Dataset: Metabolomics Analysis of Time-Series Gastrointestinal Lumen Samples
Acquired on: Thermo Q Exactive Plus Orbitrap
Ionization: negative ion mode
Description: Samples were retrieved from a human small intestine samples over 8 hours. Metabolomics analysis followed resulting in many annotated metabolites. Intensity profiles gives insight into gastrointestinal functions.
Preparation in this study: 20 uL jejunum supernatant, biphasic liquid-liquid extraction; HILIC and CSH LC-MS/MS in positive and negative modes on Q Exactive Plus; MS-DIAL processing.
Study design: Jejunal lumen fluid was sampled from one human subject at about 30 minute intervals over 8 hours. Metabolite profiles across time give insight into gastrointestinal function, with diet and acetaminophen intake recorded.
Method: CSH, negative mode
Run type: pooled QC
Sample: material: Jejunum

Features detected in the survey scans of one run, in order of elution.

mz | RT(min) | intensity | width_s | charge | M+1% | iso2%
235.9721 | 3.06 | 1.1e5 | 10 | - | - | -
139.0054 | 3.06 | 7.9e5 | 4 | - | - | -
212.0891 | 3.06 | 6.9e5 | 29 | - | - | -
491.3574 | 3.06 | 3.6e5 | 4 | - | - | -
429.3201 | 3.07 | 3.0e5 | 2 | - | - | -
246.9799 | 3.07 | 1.3e5 | 7 | - | - | -
176.9478 | 3.08 | 3.9e5 | 111 | - | - | -
439.2822 | 3.08 | 2.6e5 | 3 | - | - | -
166.0314 | 3.08 | 2.5e5 | 20 | - | - | -
210.0583 | 3.08 | 2.1e5 | 7 | - | - | -
213.1348 | 3.08 | 1.5e5 | 7 | - | - | -
305.0219 | 3.08 | 1.5e5 | 6 | - | - | -
508.3394 | 3.09 | 1.2e5 | 1 | - | - | -
142.9773 | 3.09 | 1.2e5 | 3 | - | - | -
352.9275 | 3.09 | 1.1e5 | 2 | - | - | -
373.3125 | 3.09 | 1.0e5 | 3 | - | - | -
173.9559 | 3.10 | 4.0e5 | 7 | - | - | -
234.9196 | 3.10 | 3.0e5 | 7 | - | - | -
212.9264 | 3.10 | 2.8e5 | 6 | - | - | -
233.9228 | 3.10 | 2.2e5 | 5 | - | - | -
209.9330 | 3.10 | 1.5e5 | 4 | - | - | -
114.9346 | 3.10 | 1.2e5 | 3 | - | - | -
461.2476 | 3.10 | 1.0e6 | 3 | 2 | 59 | -
945.4843 | 3.10 | 2.0e5 | 2 | 1 | 53 | -
121.0278 | 3.10 | 1.0e5 | 2 | - | - | -
923.5029 | 3.11 | 6.5e5 | 3 | 1 | 44 | -
445.2199 | 3.11 | 3.6e5 | 6 | 1 | 31 | 55
232.9780 | 3.11 | 3.4e5 | 7 | - | - | -
292.9447 | 3.11 | 1.6e5 | 6 | - | - | -
287.9104 | 3.11 | 1.2e5 | 4 | - | - | -
116.9708 | 3.12 | 1.6e5 | 5 | - | - | -
116.9269 | 3.12 | 1.2e5 | 7 | - | - | -
215.0086 | 3.12 | 1.2e5 | 4 | - | - | -
212.0513 | 3.13 | 2.0e5 | 4 | - | - | -
286.9107 | 3.13 | 6.5e5 | 5 | - | - | -
215.0032 | 3.13 | 4.0e5 | 7 | - | - | -
758.5015 | 3.13 | 3.5e5 | 3 | - | - | -
288.9076 | 3.13 | 3.2e5 | 5 | - | - | -
159.9740 | 3.13 | 1.3e5 | 6 | - | - | -
210.9303 | 3.14 | 5.6e5 | 6 | - | - | -
493.3347 | 3.14 | 2.0e5 | 4 | - | - | -
262.0200 | 3.14 | 2.0e5 | 4 | - | - | -
211.2260 | 3.14 | 2.0e5 | 3 | - | - | -
333.2790 | 3.14 | 1.7e5 | 4 | - | - | -
118.0281 | 3.14 | 1.2e5 | 3 | - | - | -
370.8670 | 3.14 | 1.0e5 | 5 | - | - | -
381.2272 | 3.15 | 9.1e5 | 3 | 1 | 24 | -
469.2640 | 3.15 | 4.4e5 | 7 | 1 | 26 | -
292.8903 | 3.15 | 3.1e5 | 6 | - | - | -
220.0189 | 3.15 | 1.4e5 | 3 | - | - | -
344.9292 | 3.15 | 1.0e5 | 2 | - | - | -
212.0142 | 3.15 | 9.7e5 | 3 | - | - | -
417.2038 | 3.15 | 7.6e5 | 3 | - | - | -
156.9418 | 3.15 | 2.5e5 | 7 | - | - | -
171.1375 | 3.15 | 1.9e5 | 4 | - | - | -
409.2431 | 3.15 | 1.8e5 | 6 | - | - | -
175.9517 | 3.15 | 1.2e5 | 3 | - | - | -
420.2037 | 3.15 | 1.1e5 | 2 | - | - | -
427.2324 | 3.16 | 4.4e5 | 2 | - | - | -
137.0258 | 3.16 | 4.4e5 | 10 | - | - | -
708.5192 | 3.16 | 3.5e5 | 3 | - | - | -
332.2693 | 3.16 | 2.7e5 | 7 | - | - | -
429.3206 | 3.16 | 2.5e5 | 3 | 1 | 24 | -
482.3316 | 3.16 | 2.1e5 | 2 | - | - | -
202.9860 | 3.16 | 2.1e5 | 5 | - | - | -
394.2614 | 3.16 | 2.0e5 | 7 | - | - | -
483.3256 | 3.16 | 1.9e5 | 2 | - | - | -
227.2005 | 3.16 | 1.4e5 | 6 | - | - | -
445.3526 | 3.16 | 1.3e5 | 2 | - | - | -
443.2997 | 3.17 | 8.7e5 | 3 | - | - | -
491.3577 | 3.17 | 5.8e5 | 3 | 1 | 31 | -
449.3107 | 3.17 | 5.1e5 | 2 | - | - | -
358.1497 | 3.17 | 5.0e5 | 3 | - | - | -
487.3068 | 3.17 | 4.9e5 | 4 | - | - | -
378.2744 | 3.17 | 4.3e5 | 2 | - | - | -
419.3182 | 3.17 | 4.1e5 | 2 | - | - | -
298.1287 | 3.17 | 2.4e5 | 2 | - | - | -
507.3721 | 3.17 | 2.0e5 | 1 | - | - | -
198.0580 | 3.17 | 1.9e5 | 6 | - | - | -
199.1691 | 3.17 | 1.4e5 | 3 | - | - | -
316.1027 | 3.17 | 1.2e5 | 2 | - | - | -
502.3260 | 3.18 | 3.8e5 | 4 | - | - | -
293.1748 | 3.18 | 9.0e5 | 4 | - | - | -
459.2235 | 3.18 | 8.3e5 | 2 | - | - | -
352.2536 | 3.18 | 5.8e5 | 3 | - | - | -
672.5220 | 3.18 | 4.7e5 | 3 | - | - | -
439.2821 | 3.18 | 4.1e5 | 12 | - | - | -
325.1829 | 3.18 | 4.1e5 | 5 | - | - | -
114.3287 | 3.18 | 4.1e5 | 3 | - | - | -
778.5285 | 3.18 | 3.6e5 | 1 | - | - | -
448.2720 | 3.18 | 3.2e5 | 3 | - | - | -
171.1012 | 3.18 | 3.0e5 | 9 | - | - | -
319.2394 | 3.19 | 8.3e5 | 2 | - | - | -
725.5729 | 3.19 | 6.2e5 | 3 | - | - | -
500.3260 | 3.19 | 6.0e5 | 4 | - | - | -
345.2803 | 3.19 | 5.4e5 | 3 | - | - | -
323.2553 | 3.19 | 1.6e5 | 3 | - | - | -
463.3429 | 3.21 | 2.0e5 | 3 | - | - | -
687.5767 | 3.21 | 7.9e5 | 3 | - | - | -
341.2215 | 3.21 | 6.8e5 | 4 | - | - | -
729.6235 | 3.21 | 6.7e5 | 3 | - | - | -
347.2761 | 3.21 | 5.8e5 | 3 | - | - | -
279.2317 | 3.23 | 3.5e5 | 15 | - | - | -
156.9958 | 3.23 | 1.3e5 | 1 | - | - | -
431.3358 | 3.24 | 3.1e5 | 1 | - | - | -
378.2742 | 3.24 | 2.8e5 | 24 | - | - | -
784.5173 | 3.24 | 4.3e5 | 2 | - | - | -
232.9781 | 3.24 | 3.1e5 | 82 | - | - | -
441.2791 | 3.25 | 1.1e5 | 8 | - | - | -
762.5327 | 3.26 | 6.5e5 | 2 | 1 | 44 | -
295.2632 | 3.27 | 3.4e5 | 2 | - | - | -
310.9010 | 3.27 | 2.8e5 | 29 | - | - | -
297.9963 | 3.27 | 1.1e5 | 2 | - | - | -
393.2932 | 3.27 | 3.0e5 | 21 | - | - | -
116.9269 | 3.27 | 1.8e5 | 3 | - | - | -
269.2477 | 3.27 | 1.7e5 | 9 | - | - | -
473.2843 | 3.28 | 4.2e5 | 3 | 1 | 32 | -
211.2263 | 3.28 | 2.1e5 | 6 | - | - | -
159.9740 | 3.28 | 2.1e5 | 3 | - | - | -
734.5349 | 3.29 | 5.9e5 | 2 | 1 | 41 | -
494.3288 | 3.29 | 3.9e5 | 2 | - | - | -
619.5657 | 3.29 | 3.8e5 | 2 | - | - | -
755.6400 | 3.29 | 3.1e5 | 2 | 1 | 22 | -
684.5187 | 3.29 | 3.1e5 | 2 | - | - | -
212.9261 | 3.29 | 3.0e5 | 7 | - | - | -
394.2619 | 3.29 | 2.7e5 | 4 | - | - | -
409.2582 | 3.29 | 1.9e5 | 3 | - | - | -
713.5925 | 3.29 | 1.8e5 | 2 | - | - | -
355.2845 | 3.29 | 1.6e5 | 3 | - | - | -
345.2554 | 3.29 | 1.5e5 | 2 | - | - | -
470.2668 | 3.29 | 1.3e5 | 6 | - | - | -
212.0128 | 3.30 | 4.5e5 | 3 | - | - | -
332.2692 | 3.30 | 2.8e5 | 5 | - | - | -
227.2005 | 3.30 | 1.7e5 | 7 | - | - | -
710.5344 | 3.30 | 7.4e5 | 3 | 1 | 41 | -
419.2921 | 3.30 | 2.2e5 | 2 | - | - | -
832.5383 | 3.30 | 1.6e5 | 4 | - | - | -
213.1352 | 3.30 | 1.4e5 | 6 | - | - | -
297.1519 | 3.30 | 1.4e5 | 3 | - | - | -
403.3049 | 3.31 | 1.0e6 | 3 | 1 | 21 | -
712.5492 | 3.31 | 4.1e5 | 2 | 1 | 44 | -
389.2895 | 3.32 | 1.4e5 | 9 | - | - | -
212.0547 | 3.32 | 3.6e5 | 24 | - | - | -
212.0959 | 3.32 | 2.3e5 | 6 | - | - | -
163.1113 | 3.32 | 1.8e5 | 28 | - | - | -
336.9630 | 3.32 | 1.5e5 | 2 | - | - | -
155.9453 | 3.33 | 2.3e5 | 7 | - | - | -
212.0514 | 3.34 | 1.7e5 | 2 | - | - | -
212.0992 | 3.34 | 1.4e5 | 3 | - | - | -
381.0078 | 3.35 | 1.1e5 | 5 | - | - | -
736.4906 | 3.35 | 6.2e5 | 4 | 1 | 45 | -
236.9702 | 3.35 | 1.4e5 | 8 | - | - | -
443.3362 | 3.38 | 4.3e5 | 3 | 1 | 39 | -
409.2432 | 3.38 | 2.3e5 | 10 | - | - | -
419.2924 | 3.38 | 1.9e5 | 2 | - | - | -
792.5370 | 3.38 | 1.5e5 | 2 | - | - | -
235.9722 | 3.38 | 1.1e5 | 8 | - | - | -
760.5173 | 3.38 | 7.9e5 | 2 | 1 | 46 | -
116.0238 | 3.38 | 1.4e5 | 3 | - | - | -
508.3475 | 3.38 | 1.1e5 | 4 | - | - | -
297.2788 | 3.39 | 6.9e5 | 3 | 1 | 25 | -
469.2641 | 3.39 | 4.0e5 | 27 | - | - | -
447.2168 | 3.39 | 2.1e5 | 7 | - | - | -
482.3313 | 3.39 | 1.5e5 | 4 | - | - | -
370.8673 | 3.39 | 1.2e5 | 5 | - | - | -
445.2200 | 3.40 | 4.1e5 | 29 | - | - | -
335.2945 | 3.40 | 1.8e5 | 3 | - | - | -
213.1332 | 3.41 | 1.4e5 | 12 | - | - | -
211.2262 | 3.41 | 1.8e5 | 4 | - | - | -
135.0342 | 3.42 | 2.3e5 | 15 | - | - | -
404.8958 | 3.42 | 1.1e5 | 4 | - | - | -
383.3517 | 3.43 | 4.1e5 | 5 | 1 | 25 | -
288.9076 | 3.43 | 3.4e5 | 29 | - | - | -
314.9266 | 3.43 | 2.9e5 | 33 | - | - | -
710.5347 | 3.44 | 4.3e5 | 2 | - | - | -
286.9108 | 3.45 | 6.7e5 | 30 | - | - | -
737.5205 | 3.45 | 2.3e5 | 2 | - | - | -
208.9334 | 3.46 | 9.6e5 | 98 | - | - | -
421.3078 | 3.46 | 4.7e5 | 2 | 1 | 19 | -
234.9196 | 3.46 | 3.5e5 | 97 | - | - | -
137.0259 | 3.46 | 2.6e5 | 9 | - | - | -
199.1692 | 3.46 | 1.3e5 | 3 | - | - | -
126.9996 | 3.47 | 5.9e5 | 16 | - | - | -
431.3358 | 3.47 | 2.1e5 | 2 | - | - | -
742.5064 | 3.47 | 1.7e5 | 2 | - | - | -
569.4039 | 3.47 | 1.3e5 | 4 | - | - | -
393.2665 | 3.47 | 1.4e5 | 2 | - | - | -
213.0218 | 3.47 | 1.4e5 | 6 | - | - | -
336.9086 | 3.47 | 1.3e5 | 6 | - | - | -
212.0959 | 3.48 | 2.0e5 | 16 | - | - | -
379.2811 | 3.48 | 1.7e5 | 2 | - | - | -
116.9708 | 3.49 | 1.9e5 | 5 | - | - | -
395.2617 | 3.49 | 1.8e5 | 1 | - | - | -
450.3131 | 3.49 | 1.2e5 | 4 | - | - | -
142.9773 | 3.49 | 1.1e5 | 10 | - | - | -
393.2831 | 3.50 | 2.7e5 | 6 | - | - | -
381.3362 | 3.50 | 2.2e5 | 2 | - | - | -
492.3601 | 3.50 | 1.8e5 | 4 | - | - | -
507.3728 | 3.50 | 1.8e5 | 4 | - | - | -
215.0811 | 3.50 | 1.0e5 | 3 | - | - | -
